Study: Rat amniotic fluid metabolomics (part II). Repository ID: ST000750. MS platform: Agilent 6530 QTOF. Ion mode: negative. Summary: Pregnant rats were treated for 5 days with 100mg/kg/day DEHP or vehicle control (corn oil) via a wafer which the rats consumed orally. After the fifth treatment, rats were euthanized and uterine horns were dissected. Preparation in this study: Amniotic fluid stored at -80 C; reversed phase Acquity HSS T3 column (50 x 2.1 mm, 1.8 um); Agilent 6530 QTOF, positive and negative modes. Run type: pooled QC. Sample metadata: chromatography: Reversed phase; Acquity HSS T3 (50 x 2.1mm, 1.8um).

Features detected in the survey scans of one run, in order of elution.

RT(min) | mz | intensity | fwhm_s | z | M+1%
0.65 | 794.991 | 2.1e3 | 2 | - | -
0.66 | 715.043 | 6.5e3 | 2 | 1 | 24
0.66 | 709.034 | 5.8e3 | 2 | - | -
0.66 | 818.137 | 3.3e3 | 3 | - | -
0.67 | 985.173 | 7.3e3 | 3 | 1 | 35
0.68 | 763.057 | 5.1e3 | 5 | - | -
0.68 | 885.108 | 4.0e3 | 2 | - | -
0.68 | 785.040 | 2.4e3 | 2 | - | -
0.68 | 673.107 | 1.7e3 | 4 | - | -
0.69 | 763.063 | 6.8e3 | 4 | - | -
0.69 | 979.164 | 5.1e3 | 5 | 1 | 38
0.69 | 977.076 | 5.0e3 | 2 | 1 | 40
0.69 | 656.987 | 2.8e3 | 2 | - | -
0.69 | 993.043 | 2.0e3 | 2 | - | -
0.69 | 696.091 | 1.6e3 | 3 | - | -
0.70 | 857.114 | 9.0e3 | 3 | 1 | 35
0.70 | 757.048 | 8.4e3 | 2 | 1 | 26
0.70 | 955.092 | 8.3e3 | 2 | - | -
0.70 | 835.131 | 4.8e3 | 4 | 1 | 40
0.70 | 720.095 | 4.6e3 | 3 | - | -
0.70 | 735.063 | 4.5e3 | 3 | - | -
0.70 | 971.065 | 3.0e3 | 2 | - | -
0.70 | 994.119 | 1.8e3 | 15 | 1 | 75
0.70 | 872.072 | 1.5e3 | 4 | 1 | 85
0.71 | 507.087 | 8.6e3 | 5 | - | -
0.71 | 557.993 | 3.8e3 | 4 | - | -
0.71 | 613.011 | 2.3e3 | 3 | - | -
0.72 | 629.121 | 3.6e3 | 5 | - | -
0.72 | 608.151 | 2.4e3 | 3 | - | -
0.72 | 523.058 | 1.9e3 | 4 | - | -
0.73 | 725.107 | 9.3e3 | 10 | 1 | 27
0.73 | 574.085 | 1.5e3 | 4 | - | -
0.74 | 981.151 | 1.6e3 | 9 | 1 | 51
0.75 | 972.138 | 5.7e3 | 12 | - | -
0.76 | 628.139 | 1.1e4 | 11 | - | -
0.76 | 217.023 | 8.4e3 | 3 | - | -
0.76 | 379.068 | 4.1e3 | 3 | 1 | 22
0.76 | 950.157 | 3.2e3 | 11 | 1 | 85
0.76 | 209.064 | 2.3e3 | 13 | - | -
0.76 | 944.208 | 2.2e3 | 10 | - | -
0.76 | 583.171 | 1.5e3 | 4 | 1 | 32
0.77 | 411.035 | 1.0e4 | 12 | - | -
0.77 | 958.181 | 6.1e3 | 12 | 1 | 67
0.77 | 417.078 | 2.6e3 | 5 | 1 | 18
0.77 | 773.182 | 1.9e3 | 15 | - | -
0.77 | 647.086 | 1.8e3 | 6 | - | -
0.78 | 133.014 | 4.4e3 | 6 | - | -
0.78 | 703.126 | 2.0e3 | 10 | - | -
0.78 | 293.237 | 1.9e3 | 6 | - | -
0.78 | 315.045 | 9.5e3 | 8 | - | -
0.78 | 913.210 | 5.2e3 | 8 | 1 | 38
0.78 | 289.037 | 4.0e3 | 2 | - | -
0.78 | 973.145 | 3.7e3 | 13 | 1 | 41
0.78 | 645.096 | 3.3e3 | 9 | - | -
0.78 | 273.072 | 2.1e3 | 6 | - | -
0.79 | 487.080 | 3.7e3 | 6 | 1 | 26
0.79 | 341.998 | 2.5e3 | 5 | - | -
0.80 | 352.998 | 1.9e3 | 9 | - | -
0.81 | 644.104 | 3.0e3 | 16 | - | -
0.81 | 557.023 | 2.0e3 | 3 | - | -
0.82 | 126.997 | 8.3e3 | 4 | - | -
0.82 | 187.000 | 5.0e3 | 6 | - | -
0.82 | 279.037 | 2.7e3 | 3 | - | -
0.83 | 329.036 | 9.8e3 | 10 | - | -
0.83 | 186.044 | 7.5e3 | 5 | - | -
0.83 | 629.132 | 4.7e3 | 10 | 1 | 25
0.83 | 148.979 | 4.0e3 | 11 | - | -
0.83 | 461.114 | 1.5e3 | 15 | - | -
0.83 | 331.040 | 1.4e3 | 6 | - | -
0.83 | 96.967 | 6.5e3 | 12 | - | -
0.83 | 233.076 | 2.4e3 | 10 | - | -
0.83 | 985.168 | 2.3e3 | 9 | - | -
0.83 | 412.039 | 1.6e3 | 9 | - | -
0.84 | 458.070 | 1.5e3 | 4 | - | -
0.85 | 643.108 | 9.8e3 | 11 | - | -
0.85 | 240.048 | 9.4e3 | 4 | 1 | 14
0.85 | 257.077 | 8.3e3 | 3 | 1 | 12
0.85 | 218.066 | 5.4e3 | 3 | - | -
0.85 | 308.098 | 4.6e3 | 4 | 1 | 19
0.85 | 166.009 | 3.4e3 | 3 | - | -
0.85 | 464.089 | 1.6e3 | 4 | - | -
0.85 | 298.010 | 1.4e3 | 4 | - | -
0.86 | 164.011 | 8.9e3 | 4 | - | -
0.86 | 658.064 | 7.5e3 | 14 | 1 | 38
0.86 | 185.993 | 6.3e3 | 4 | - | -
0.86 | 351.020 | 3.7e3 | 9 | - | -
0.86 | 146.044 | 2.3e3 | 4 | - | -
0.86 | 296.064 | 2.3e3 | 5 | - | -
0.86 | 187.991 | 2.1e3 | 4 | - | -
0.86 | 486.070 | 2.0e3 | 4 | - | -
0.86 | 318.044 | 1.9e3 | 4 | - | -
0.86 | 190.025 | 1.7e3 | 4 | - | -
0.86 | 480.057 | 1.6e3 | 4 | - | -
0.86 | 226.012 | 1.6e3 | 3 | - | -
0.86 | 608.162 | 1.5e3 | 4 | - | -
0.86 | 502.039 | 1.5e3 | 4 | - | -
0.87 | 217.028 | 5.1e3 | 7 | - | -
0.87 | 665.090 | 4.5e3 | 12 | 1 | 31
0.87 | 687.072 | 2.5e3 | 9 | - | -
0.87 | 371.022 | 1.9e3 | 9 | - | -
0.87 | 296.061 | 1.9e3 | 4 | - | -
0.87 | 131.035 | 1.7e3 | 5 | - | -
0.88 | 116.071 | 3.9e3 | 6 | - | -
0.88 | 393.005 | 2.6e3 | 8 | - | -
0.88 | 112.040 | 2.2e3 | 4 | - | -
0.88 | 466.076 | 1.6e3 | 7 | - | -
0.88 | 342.009 | 3.7e3 | 7 | - | -
0.88 | 433.019 | 3.0e3 | 8 | - | -
0.88 | 304.998 | 1.9e3 | 9 | - | -
0.88 | 680.048 | 1.8e3 | 8 | - | -
0.89 | 101.025 | 4.4e3 | 5 | - | -
0.89 | 216.039 | 1.5e3 | 9 | - | -
0.90 | 157.011 | 7.3e3 | 5 | - | -
0.90 | 243.061 | 6.6e3 | 4 | 1 | 17
0.90 | 116.034 | 5.0e3 | 4 | - | -
0.90 | 216.035 | 1.6e3 | 7 | - | -
0.91 | 180.065 | 5.4e3 | 4 | - | -
0.91 | 161.044 | 2.5e3 | 15 | - | -
0.91 | 281.048 | 1.7e3 | 4 | - | -
0.92 | 119.034 | 9.0e3 | 13 | 1 | 6
0.92 | 460.113 | 6.0e3 | 15 | - | -
0.92 | 148.042 | 3.2e3 | 6 | - | -
0.92 | 525.056 | 2.8e3 | 6 | 1 | 29
0.92 | 817.147 | 2.6e3 | 8 | 1 | 36
0.92 | 519.045 | 2.5e3 | 6 | 1 | 19
0.92 | 208.975 | 2.4e3 | 5 | - | -
0.93 | 503.073 | 8.8e3 | 6 | 1 | 22
0.93 | 226.975 | 4.1e3 | 4 | - | -
0.93 | 175.023 | 4.0e3 | 3 | - | -
0.93 | 258.998 | 2.3e3 | 10 | - | -
0.93 | 811.134 | 2.2e3 | 8 | 1 | 30
0.93 | 205.034 | 2.1e3 | 5 | - | -
0.93 | 343.050 | 2.0e3 | 3 | - | -
0.93 | 347.025 | 1.7e3 | 3 | - | -
0.93 | 456.006 | 1.7e3 | 10 | - | -
0.93 | 235.006 | 1.5e3 | 3 | - | -
0.93 | 224.978 | 1.1e4 | 5 | - | -
0.93 | 189.040 | 7.4e3 | 3 | - | -
0.93 | 497.063 | 3.7e3 | 6 | 1 | 22
0.93 | 414.989 | 2.3e3 | 3 | - | -
0.93 | 693.082 | 2.2e3 | 9 | 1 | 30
0.93 | 307.038 | 2.0e3 | 9 | - | -
0.93 | 325.015 | 1.7e3 | 5 | - | -
0.93 | 541.026 | 1.7e3 | 5 | - | -
0.94 | 115.003 | 4.8e3 | 3 | - | -
0.94 | 160.060 | 4.3e3 | 4 | - | -
0.94 | 414.985 | 2.6e3 | 5 | - | -
0.94 | 373.011 | 2.5e3 | 5 | - | -
0.94 | 534.005 | 2.2e3 | 5 | - | -
0.94 | 391.043 | 2.0e3 | 6 | - | -
0.94 | 333.091 | 1.9e3 | 5 | - | -
0.94 | 579.064 | 1.5e3 | 10 | - | -
0.95 | 403.011 | 5.9e3 | 4 | - | -
0.95 | 717.083 | 3.3e3 | 5 | 1 | 27
0.95 | 286.970 | 3.2e3 | 3 | - | -
0.95 | 547.039 | 2.8e3 | 4 | 1 | 28
0.95 | 826.094 | 1.6e3 | 9 | 1 | 46
0.95 | 587.011 | 1.5e3 | 4 | - | -
0.96 | 571.038 | 7.8e3 | 4 | 1 | 23
0.96 | 671.101 | 6.9e3 | 10 | 1 | 27
0.96 | 601.045 | 1.9e3 | 8 | - | -
0.96 | 342.000 | 1.8e3 | 4 | - | -
0.96 | 124.012 | 1.5e3 | 3 | - | -
0.97 | 695.101 | 7.7e3 | 6 | 1 | 30
0.97 | 397.000 | 6.6e3 | 4 | 1 | 13
0.97 | 565.025 | 3.8e3 | 4 | 1 | 20
0.97 | 183.013 | 3.0e3 | 4 | - | -
0.97 | 549.055 | 3.0e3 | 7 | 1 | 31
0.97 | 133.048 | 2.9e3 | 5 | - | -
0.97 | 739.063 | 2.2e3 | 4 | 1 | 30
0.97 | 885.112 | 1.7e3 | 5 | 1 | 43
0.97 | 931.091 | 1.6e3 | 6 | 1 | 43
0.98 | 589.019 | 3.9e3 | 4 | 1 | 20
0.98 | 611.006 | 3.1e3 | 4 | 1 | 23
0.98 | 617.018 | 2.3e3 | 5 | - | -
0.98 | 623.026 | 1.9e3 | 4 | - | -
0.98 | 500.981 | 1.7e3 | 5 | - | -
0.98 | 839.128 | 1.5e3 | 9 | 1 | 33
0.98 | 785.046 | 1.5e3 | 5 | - | -
0.98 | 288.038 | 2.9e3 | 4 | - | -
0.98 | 689.082 | 1.9e3 | 6 | 1 | 26
0.98 | 479.001 | 1.7e3 | 5 | - | -
0.98 | 733.050 | 1.7e3 | 6 | 1 | 46
0.99 | 711.070 | 2.4e3 | 6 | - | -
0.99 | 803.029 | 1.6e3 | 4 | 1 | 36
1.00 | 435.956 | 3.9e3 | 4 | 1 | 24
1.00 | 391.030 | 3.4e3 | 2 | - | -
1.00 | 87.007 | 2.6e3 | 4 | - | -
1.00 | 909.108 | 1.8e3 | 6 | - | -
1.01 | 558.002 | 6.2e3 | 7 | 1 | 30
1.01 | 855.027 | 4.8e3 | 3 | 1 | 30
1.01 | 656.989 | 4.0e3 | 5 | - | -
1.01 | 849.013 | 3.9e3 | 3 | 1 | 25
1.01 | 870.997 | 3.4e3 | 4 | - | -
1.01 | 174.009 | 3.0e3 | 3 | - | -
1.01 | 772.011 | 2.2e3 | 5 | 1 | 48
1.01 | 877.010 | 2.1e3 | 3 | 1 | 35
1.02 | 310.968 | 1.1e4 | 5 | - | -
1.02 | 288.985 | 7.2e3 | 5 | - | -
1.02 | 741.081 | 6.6e3 | 4 | 1 | 24
1.02 | 524.980 | 5.6e3 | 5 | 1 | 17
1.02 | 719.098 | 3.0e3 | 4 | 1 | 27
1.02 | 735.065 | 2.5e3 | 4 | - | -
1.02 | 219.009 | 2.2e3 | 4 | - | -
1.02 | 955.093 | 2.0e3 | 4 | - | -
1.02 | 738.993 | 1.7e3 | 3 | - | -
1.02 | 977.069 | 1.5e3 | 4 | - | -
1.02 | 760.974 | 1.5e3 | 4 | - | -
1.03 | 442.980 | 4.9e3 | 7 | 1 | 15
1.03 | 757.051 | 2.5e3 | 5 | 1 | 31
1.03 | 662.998 | 2.4e3 | 6 | 1 | 30
1.03 | 304.036 | 1.6e3 | 3 | - | -
1.03 | 318.999 | 1.5e3 | 11 | - | -
1.03 | 448.992 | 5.5e3 | 4 | 1 | 14
1.03 | 259.006 | 4.8e3 | 6 | - | -
1.03 | 213.001 | 4.2e3 | 5 | - | -
1.03 | 325.014 | 1.7e3 | 5 | - | -
1.03 | 464.966 | 1.5e3 | 4 | - | -
1.04 | 543.042 | 2.5e3 | 8 | - | -
1.04 | 332.952 | 2.3e3 | 7 | 1 | 24
1.04 | 387.018 | 2.2e3 | 8 | - | -
1.04 | 224.982 | 1.7e3 | 3 | - | -
1.05 | 229.031 | 3.2e3 | 6 | - | -
1.05 | 293.086 | 2.8e3 | 16 | - | -
1.05 | 135.030 | 2.6e3 | 5 | - | -
1.05 | 353.010 | 2.6e3 | 4 | - | -
1.05 | 347.001 | 2.1e3 | 6 | - | -
1.05 | 272.957 | 1.8e3 | 7 | - | -
1.05 | 368.987 | 1.5e3 | 4 | - | -
1.06 | 270.959 | 5.8e3 | 6 | - | -
1.06 | 73.030 | 5.1e3 | 5 | - | -
1.06 | 185.006 | 3.0e3 | 6 | - | -
1.06 | 257.027 | 2.8e3 | 3 | - | -
1.06 | 176.975 | 2.0e3 | 5 | - | -
1.06 | 315.047 | 2.0e3 | 19 | - | -
1.07 | 174.978 | 5.8e3 | 3 | - | -
1.07 | 146.982 | 5.8e3 | 15 | - | -
1.07 | 280.988 | 2.0e3 | 4 | - | -
1.08 | 147.028 | 8.1e3 | 4 | 1 | 9
1.08 | 209.065 | 1.8e3 | 38 | - | -
1.08 | 236.970 | 1.7e3 | 4 | - | -
1.09 | 157.011 | 5.8e3 | 18 | - | -
1.09 | 148.980 | 2.1e3 | 16 | - | -
1.09 | 185.054 | 2.0e3 | 6 | - | -
1.09 | 101.024 | 1.5e3 | 34 | - | -
1.10 | 174.012 | 6.1e3 | 11 | - | -
1.10 | 329.034 | 3.0e3 | 16 | - | -
1.11 | 393.006 | 1.7e3 | 9 | - | -
1.12 | 411.034 | 3.4e3 | 22 | - | -
1.13 | 96.965 | 3.2e3 | 47 | - | -
1.13 | 433.016 | 2.0e3 | 23 | - | -
1.13 | 351.017 | 1.7e3 | 13 | - | -
1.13 | 85.030 | 3.3e3 | 12 | - | -
1.14 | 240.046 | 3.3e3 | 6 | - | -
1.14 | 268.043 | 1.7e3 | 6 | - | -
1.15 | 185.993 | 9.5e3 | 6 | - | -
1.15 | 196.022 | 7.0e3 | 5 | - | -
1.15 | 247.984 | 3.6e3 | 6 | - | -
1.15 | 257.077 | 3.3e3 | 3 | - | -
1.15 | 308.097 | 2.8e3 | 5 | 1 | 21
1.15 | 280.051 | 1.6e3 | 2 | - | -
1.16 | 187.993 | 3.5e3 | 4 | - | -
1.16 | 164.011 | 2.9e3 | 5 | - | -
1.16 | 288.876 | 1.7e3 | 4 | - | -
1.17 | 372.104 | 3.1e3 | 5 | 1 | 22
1.20 | 164.944 | 3.3e3 | 18 | - | -
1.21 | 115.004 | 1.8e3 | 5 | - | -
1.23 | 155.014 | 2.5e3 | 7 | - | -
1.23 | 102.957 | 1.7e3 | 11 | - | -
1.23 | 120.013 | 1.5e3 | 10 | - | -
1.23 | 160.061 | 4.1e3 | 6 | - | -
1.23 | 208.973 | 2.2e3 | 24 | - | -
1.24 | 215.033 | 1.0e4 | 15 | - | -
1.24 | 151.026 | 9.9e3 | 5 | 1 | 9
1.25 | 306.012 | 1.9e3 | 11 | - | -
1.27 | 316.041 | 2.9e3 | 9 | - | -
1.27 | 360.127 | 2.0e3 | 7 | - | -
1.28 | 238.025 | 7.7e3 | 7 | - | -
1.28 | 199.071 | 3.4e3 | 8 | - | -
1.28 | 240.022 | 2.7e3 | 5 | - | -
1.28 | 383.122 | 6.9e3 | 4 | 1 | 26
1.28 | 185.006 | 3.9e3 | 5 | - | -
1.28 | 320.074 | 2.9e3 | 4 | 1 | 25
1.28 | 300.014 | 2.8e3 | 7 | - | -
1.28 | 218.038 | 1.5e3 | 8 | - | -
1.29 | 424.136 | 9.1e3 | 4 | 1 | 19
1.29 | 174.974 | 7.6e3 | 3 | - | -
1.29 | 73.030 | 6.0e3 | 5 | - | -
1.29 | 216.041 | 4.1e3 | 7 | - | -
1.29 | 257.031 | 3.9e3 | 4 | - | -
1.29 | 342.054 | 2.9e3 | 4 | - | -
1.29 | 236.970 | 2.9e3 | 5 | - | -
1.29 | 176.974 | 2.5e3 | 5 | - | -
1.29 | 310.026 | 2.0e3 | 7 | - | -
1.29 | 441.080 | 1.7e3 | 5 | 1 | 30
1.31 | 361.090 | 8.6e3 | 5 | 1 | 17
1.32 | 463.149 | 2.2e3 | 4 | 1 | 33
1.32 | 306.091 | 1.7e3 | 4 | - | -
1.32 | 341.032 | 1.5e3 | 6 | - | -
1.32 | 259.007 | 1.4e3 | 6 | - | -
1.33 | 289.067 | 9.1e3 | 5 | 1 | 16
1.33 | 260.025 | 5.1e3 | 3 | - | -
1.33 | 219.080 | 3.7e3 | 6 | - | -
1.33 | 333.093 | 4.4e3 | 5 | - | -
1.33 | 347.109 | 3.7e3 | 4 | 1 | 16
1.34 | 222.988 | 3.7e3 | 14 | - | -
1.34 | 233.000 | 2.5e3 | 7 | - | -
1.34 | 283.101 | 1.7e3 | 3 | - | -
1.35 | 357.048 | 1.6e3 | 5 | - | -
1.37 | 147.028 | 4.3e3 | 5 | - | -
1.37 | 147.062 | 2.1e3 | 8 | - | -
1.39 | 162.838 | 4.5e3 | 13 | - | -
1.40 | 160.842 | 4.6e3 | 15 | - | -
1.40 | 92.928 | 1.5e3 | 21 | - | -
1.43 | 197.023 | 1.5e3 | 4 | - | -
1.43 | 188.002 | 5.6e3 | 9 | - | -
1.43 | 173.013 | 1.6e3 | 4 | - | -
1.44 | 221.066 | 6.1e3 | 4 | - | -
1.45 | 232.028 | 4.9e3 | 5 | - | -
1.46 | 188.044 | 4.0e3 | 14 | - | -
1.46 | 177.034 | 2.8e3 | 13 | - | -
1.47 | 225.061 | 3.4e3 | 44 | - | -
1.47 | 154.919 | 2.2e3 | 22 | - | -
1.47 | 318.084 | 2.0e3 | 15 | - | -
1.47 | 199.030 | 1.8e3 | 17 | - | -
1.48 | 179.055 | 9.0e3 | 37 | - | -
1.48 | 389.187 | 3.5e3 | 5 | 1 | 18
1.48 | 267.096 | 2.5e3 | 6 | 1 | 24
1.48 | 311.135 | 2.1e3 | 6 | - | -
1.48 | 318.088 | 2.0e3 | 5 | - | -
1.48 | 255.961 | 2.0e3 | 12 | - | -
1.48 | 304.094 | 2.0e3 | 6 | - | -
1.48 | 88.041 | 1.9e3 | 4 | - | -
1.48 | 250.022 | 1.8e3 | 7 | - | -
1.48 | 253.092 | 1.0e4 | 8 | 1 | 15
1.48 | 229.069 | 6.3e3 | 6 | - | -
1.48 | 256.115 | 4.5e3 | 11 | - | -
1.48 | 547.328 | 3.4e3 | 8 | 1 | 33
1.48 | 338.181 | 3.1e3 | 5 | - | -
1.48 | 324.102 | 1.7e3 | 11 | - | -
1.48 | 203.050 | 1.4e3 | 4 | - | -
1.49 | 310.148 | 3.2e3 | 9 | - | -
1.49 | 120.013 | 3.1e3 | 17 | - | -
1.49 | 239.015 | 2.0e3 | 26 | - | -
1.49 | 201.051 | 1.6e3 | 4 | - | -
1.50 | 258.145 | 1.7e3 | 5 | - | -
1.51 | 190.041 | 1.7e3 | 14 | - | -
1.51 | 257.957 | 1.6e3 | 11 | - | -
1.52 | 197.066 | 5.9e3 | 12 | - | -
1.52 | 250.026 | 2.1e3 | 7 | - | -
1.53 | 266.062 | 2.9e3 | 10 | - | -
1.53 | 345.133 | 1.9e3 | 10 | - | -
1.53 | 334.116 | 1.8e3 | 5 | - | -
1.53 | 342.002 | 1.5e3 | 8 | - | -
1.54 | 351.150 | 1.5e3 | 5 | - | -
1.54 | 205.035 | 1.5e3 | 6 | - | -
1.56 | 462.239 | 2.7e3 | 8 | - | -
1.56 | 147.064 | 2.4e3 | 10 | - | -
1.57 | 260.044 | 4.2e3 | 11 | - | -
1.57 | 226.073 | 2.3e3 | 10 | - | -
1.57 | 149.042 | 2.2e3 | 5 | - | -
1.58 | 165.038 | 2.1e3 | 14 | - | -
1.58 | 283.103 | 7.5e3 | 13 | - | -
1.59 | 162.995 | 4.2e3 | 14 | - | -
1.60 | 161.987 | 7.7e3 | 14 | - | -
1.61 | 229.069 | 9.7e3 | 13 | 1 | 12
1.63 | 199.072 | 3.0e3 | 8 | - | -
1.64 | 248.974 | 1.9e3 | 15 | - | -
1.65 | 197.052 | 3.7e3 | 3 | - | -
1.66 | 128.053 | 2.6e3 | 10 | - | -
1.67 | 164.944 | 3.3e3 | 26 | - | -
1.68 | 242.944 | 1.6e3 | 8 | - | -
1.68 | 140.987 | 2.2e3 | 27 | - | -
1.69 | 187.027 | 2.7e3 | 6 | - | -
1.71 | 207.053 | 1.7e3 | 4 | - | -
1.73 | 327.092 | 3.8e3 | 11 | - | -
1.73 | 232.998 | 3.4e3 | 12 | - | -
1.74 | 222.988 | 4.2e3 | 15 | - | -
1.75 | 354.060 | 1.8e3 | 5 | - | -
1.75 | 335.051 | 1.7e3 | 9 | - | -
1.76 | 264.091 | 4.1e3 | 4 | - | -
1.76 | 219.075 | 1.5e3 | 8 | - | -
1.78 | 384.046 | 1.5e3 | 11 | - | -
1.78 | 249.941 | 1.5e3 | 5 | - | -
1.79 | 219.003 | 2.5e3 | 6 | - | -
1.79 | 411.997 | 1.6e3 | 5 | - | -
1.80 | 144.066 | 2.3e3 | 5 | - | -
1.80 | 509.122 | 1.5e3 | 6 | - | -
1.81 | 285.986 | 2.9e3 | 11 | - | -
1.82 | 601.331 | 1.5e3 | 4 | 1 | 36
1.83 | 287.914 | 4.5e3 | 9 | - | -
1.83 | 312.102 | 3.7e3 | 5 | - | -
1.83 | 267.097 | 2.1e3 | 2 | - | -
1.83 | 410.992 | 8.2e3 | 8 | - | -
1.83 | 340.106 | 8.2e3 | 10 | 1 | 17
1.83 | 279.992 | 6.9e3 | 7 | - | -
1.83 | 344.074 | 6.9e3 | 5 | - | -
1.83 | 285.916 | 6.8e3 | 9 | - | -
1.83 | 256.031 | 4.7e3 | 9 | - | -
1.83 | 198.017 | 4.4e3 | 9 | - | -
